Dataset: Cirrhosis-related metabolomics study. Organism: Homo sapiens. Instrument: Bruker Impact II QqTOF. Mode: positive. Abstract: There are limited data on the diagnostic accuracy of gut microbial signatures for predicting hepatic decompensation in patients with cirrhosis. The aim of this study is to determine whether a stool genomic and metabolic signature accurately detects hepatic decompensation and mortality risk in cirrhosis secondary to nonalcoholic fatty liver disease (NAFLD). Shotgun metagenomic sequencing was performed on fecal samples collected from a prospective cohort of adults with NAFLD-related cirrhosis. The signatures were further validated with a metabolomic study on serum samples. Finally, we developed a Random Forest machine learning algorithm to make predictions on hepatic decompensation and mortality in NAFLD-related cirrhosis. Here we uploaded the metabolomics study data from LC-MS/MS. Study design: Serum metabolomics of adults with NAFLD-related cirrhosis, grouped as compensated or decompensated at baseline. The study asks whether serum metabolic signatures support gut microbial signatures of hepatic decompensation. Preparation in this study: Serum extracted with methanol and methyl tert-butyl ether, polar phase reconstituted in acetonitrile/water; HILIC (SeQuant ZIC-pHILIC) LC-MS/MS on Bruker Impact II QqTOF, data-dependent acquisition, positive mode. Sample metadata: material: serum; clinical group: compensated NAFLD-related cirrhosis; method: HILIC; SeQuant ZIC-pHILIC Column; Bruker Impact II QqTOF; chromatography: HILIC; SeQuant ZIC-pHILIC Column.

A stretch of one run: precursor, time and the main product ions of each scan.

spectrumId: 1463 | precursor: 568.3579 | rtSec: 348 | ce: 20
184.074 ... 100%;
104.107 ... 79%;
356.297 ... 25%;
357.276 ... 17%

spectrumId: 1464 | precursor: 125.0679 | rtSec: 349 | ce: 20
125.072 ... 100%

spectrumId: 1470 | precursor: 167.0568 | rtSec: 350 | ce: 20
167.058 ... 100%

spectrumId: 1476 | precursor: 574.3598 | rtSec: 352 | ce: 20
574.361 ... 100%;
572.368 ... 51%

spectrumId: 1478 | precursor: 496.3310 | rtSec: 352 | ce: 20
184.073 ... 100%;
104.107 ... 66%;
185.077 ... 5%;
478.330 ... 5%;
86.096 ... 4%;
494.323 ... 4%;
105.110 ... 3%

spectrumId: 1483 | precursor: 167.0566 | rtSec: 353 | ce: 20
167.057 ... 100%;
124.051 ... 72%

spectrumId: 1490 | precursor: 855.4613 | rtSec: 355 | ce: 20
496.341 ... 100%;
497.345 ... 34%

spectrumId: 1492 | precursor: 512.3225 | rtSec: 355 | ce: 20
104.107 ... 100%;
184.073 ... 94%;
510.355 ... 69%;
510.325 ... 13%;
185.076 ... 8%;
105.111 ... 7%;
494.326 ... 6%

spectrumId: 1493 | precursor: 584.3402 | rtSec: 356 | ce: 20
357.279 ... 100%;
373.273 ... 97%;
355.263 ... 95%;
374.276 ... 28%;
358.281 ... 21%;
356.267 ... 17%;
584.344 ... 15%;
375.286 ... 15%;
337.254 ... 13%

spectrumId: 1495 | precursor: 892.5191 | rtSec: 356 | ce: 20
496.342 ... 100%;
497.344 ... 31%

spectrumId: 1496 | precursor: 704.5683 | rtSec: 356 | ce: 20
184.073 ... 100%;
704.578 ... 22%;
702.563 ... 8%;
185.077 ... 7%;
89.060 ... 4%;
701.560 ... 4%

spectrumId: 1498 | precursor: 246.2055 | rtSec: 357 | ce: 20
246.207 ... 100%

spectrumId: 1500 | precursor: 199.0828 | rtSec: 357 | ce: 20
171.088 ... 100%

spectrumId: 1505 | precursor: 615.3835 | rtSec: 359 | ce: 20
403.319 ... 100%;
385.309 ... 98%

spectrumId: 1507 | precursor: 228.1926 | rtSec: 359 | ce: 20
95.086 ... 100%

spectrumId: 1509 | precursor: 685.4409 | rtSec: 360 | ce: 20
184.073 ... 100%

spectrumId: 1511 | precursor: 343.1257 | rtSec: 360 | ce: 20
198.059 ... 100%

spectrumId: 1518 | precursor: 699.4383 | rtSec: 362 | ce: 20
184.074 ... 100%;
699.444 ... 9%;
697.427 ... 9%;
685.428 ... 5%

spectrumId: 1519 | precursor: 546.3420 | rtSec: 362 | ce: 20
544.339 ... 100%;
184.074 ... 81%;
104.107 ... 73%;
185.077 ... 6%;
105.110 ... 4%;
86.096 ... 4%;
526.329 ... 4%

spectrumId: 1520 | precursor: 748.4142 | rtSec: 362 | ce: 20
184.073 ... 100%

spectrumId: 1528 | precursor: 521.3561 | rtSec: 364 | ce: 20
184.073 ... 100%;
104.107 ... 80%;
185.077 ... 6%;
86.096 ... 4%;
105.110 ... 4%;
502.330 ... 4%

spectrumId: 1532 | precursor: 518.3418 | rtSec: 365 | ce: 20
184.074 ... 100%;
104.107 ... 82%;
502.329 ... 7%;
185.078 ... 4%;
86.097 ... 4%;
105.111 ... 3%

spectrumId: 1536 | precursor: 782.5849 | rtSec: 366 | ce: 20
184.074 ... 100%;
780.550 ... 14%;
185.078 ... 6%

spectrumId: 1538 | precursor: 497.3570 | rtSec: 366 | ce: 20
184.074 ... 100%;
104.107 ... 67%;
185.077 ... 6%;
478.329 ... 5%;
105.110 ... 4%;
86.096 ... 4%

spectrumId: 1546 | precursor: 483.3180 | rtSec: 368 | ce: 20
104.107 ... 100%;
184.073 ... 84%;
464.314 ... 9%

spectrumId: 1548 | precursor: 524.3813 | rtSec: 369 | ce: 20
184.074 ... 100%;
522.356 ... 79%;
104.107 ... 77%;
185.077 ... 8%;
105.110 ... 5%;
521.344 ... 5%;
506.361 ... 5%;
86.096 ... 4%;
504.346 ... 4%

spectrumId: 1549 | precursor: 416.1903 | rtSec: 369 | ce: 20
159.118 ... 100%;
363.141 ... 47%;
299.136 ... 33%

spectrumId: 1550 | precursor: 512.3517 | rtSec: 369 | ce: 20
184.074 ... 100%;
104.107 ... 89%;
510.356 ... 79%

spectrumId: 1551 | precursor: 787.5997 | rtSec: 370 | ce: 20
184.073 ... 100%;
785.592 ... 41%;
787.602 ... 38%;
784.586 ... 37%

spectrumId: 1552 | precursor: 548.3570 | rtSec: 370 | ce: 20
546.354 ... 100%;
184.074 ... 50%;
104.107 ... 41%;
545.343 ... 14%;
185.077 ... 4%

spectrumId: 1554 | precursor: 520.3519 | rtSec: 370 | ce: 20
184.074 ... 100%;
104.107 ... 77%;
185.077 ... 5%;
502.331 ... 4%;
86.096 ... 4%;
105.110 ... 3%

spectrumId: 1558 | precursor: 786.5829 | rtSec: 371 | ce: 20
184.074 ... 100%;
784.585 ... 56%;
783.578 ... 13%

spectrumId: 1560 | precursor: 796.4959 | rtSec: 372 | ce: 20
496.341 ... 100%

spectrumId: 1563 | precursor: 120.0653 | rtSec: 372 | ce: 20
120.065 ... 100%

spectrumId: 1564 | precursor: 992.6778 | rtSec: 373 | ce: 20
992.677 ... 100%;
496.342 ... 46%;
989.658 ... 20%;
990.651 ... 12%;
497.346 ... 11%

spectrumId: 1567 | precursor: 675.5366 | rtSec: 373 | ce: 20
184.074 ... 100%;
675.542 ... 47%

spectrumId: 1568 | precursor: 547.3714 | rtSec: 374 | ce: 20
104.107 ... 100%;
184.074 ... 94%;
545.346 ... 66%;
544.343 ... 29%;
105.110 ... 12%;
185.077 ... 11%;
528.344 ... 8%

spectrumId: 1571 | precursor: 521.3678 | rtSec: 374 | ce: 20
184.074 ... 100%;
104.107 ... 80%;
185.077 ... 5%;
105.110 ... 4%;
502.329 ... 4%;
86.097 ... 3%

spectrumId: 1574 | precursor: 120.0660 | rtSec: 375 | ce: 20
120.065 ... 100%

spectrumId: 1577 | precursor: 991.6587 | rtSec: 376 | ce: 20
991.673 ... 100%;
496.340 ... 21%;
989.651 ... 9%

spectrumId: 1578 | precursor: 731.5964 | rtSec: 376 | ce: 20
184.074 ... 100%;
729.592 ... 33%;
731.607 ... 30%

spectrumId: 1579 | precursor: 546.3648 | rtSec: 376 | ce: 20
544.341 ... 100%;
184.074 ... 79%;
104.107 ... 67%;
185.076 ... 5%;
86.096 ... 4%;
105.110 ... 4%;
528.345 ... 3%

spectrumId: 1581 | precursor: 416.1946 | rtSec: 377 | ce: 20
159.117 ... 100%;
363.144 ... 64%;
416.194 ... 14%

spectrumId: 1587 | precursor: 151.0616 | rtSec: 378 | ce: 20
151.064 ... 100%

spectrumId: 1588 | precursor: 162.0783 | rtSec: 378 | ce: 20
100.075 ... 100%;
162.078 ... 48%

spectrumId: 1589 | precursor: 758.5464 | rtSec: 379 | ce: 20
184.074 ... 100%;
185.077 ... 7%;
756.553 ... 6%

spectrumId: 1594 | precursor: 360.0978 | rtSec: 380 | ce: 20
360.102 ... 100%;
149.072 ... 64%;
212.038 ... 21%

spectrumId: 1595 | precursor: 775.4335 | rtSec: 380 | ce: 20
184.074 ... 100%;
496.337 ... 96%;
450.319 ... 77%;
451.327 ... 74%

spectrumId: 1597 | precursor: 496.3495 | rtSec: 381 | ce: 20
184.074 ... 100%;
104.107 ... 68%;
478.331 ... 6%;
185.077 ... 5%;
494.325 ... 4%;
86.096 ... 4%;
105.110 ... 4%

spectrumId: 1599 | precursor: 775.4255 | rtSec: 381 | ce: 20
450.320 ... 100%;
496.342 ... 69%;
432.313 ... 56%

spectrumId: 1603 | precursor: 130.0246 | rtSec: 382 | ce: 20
73.065 ... 100%;
90.056 ... 79%

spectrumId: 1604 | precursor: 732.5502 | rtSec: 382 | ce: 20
184.074 ... 100%;
732.553 ... 29%;
730.547 ... 15%

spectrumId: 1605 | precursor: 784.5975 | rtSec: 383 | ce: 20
184.074 ... 100%;
782.570 ... 64%;
185.075 ... 7%;
414.301 ... 7%

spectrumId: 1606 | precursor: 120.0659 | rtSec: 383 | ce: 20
120.066 ... 100%;
103.063 ... 43%

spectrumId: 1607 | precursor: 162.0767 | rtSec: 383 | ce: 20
100.076 ... 100%;
162.076 ... 41%

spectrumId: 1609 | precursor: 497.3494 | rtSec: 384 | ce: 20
184.074 ... 100%;
104.107 ... 69%;
497.344 ... 31%;
185.077 ... 6%;
478.331 ... 6%;
86.096 ... 4%;
105.110 ... 4%

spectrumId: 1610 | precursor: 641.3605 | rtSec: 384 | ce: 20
432.311 ... 100%;
450.323 ... 92%;
430.295 ... 88%;
626.355 ... 39%;
433.315 ... 33%;
448.308 ... 32%;
431.298 ... 26%;
624.340 ... 20%;
451.324 ... 15%;
412.285 ... 11%;
627.358 ... 11%;
414.300 ... 11%;
449.311 ... 9%

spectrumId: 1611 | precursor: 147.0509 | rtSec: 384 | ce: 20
87.019 ... 100%

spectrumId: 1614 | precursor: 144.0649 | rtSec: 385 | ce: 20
70.065 ... 100%

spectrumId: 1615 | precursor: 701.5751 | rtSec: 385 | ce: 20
184.074 ... 100%;
185.076 ... 7%
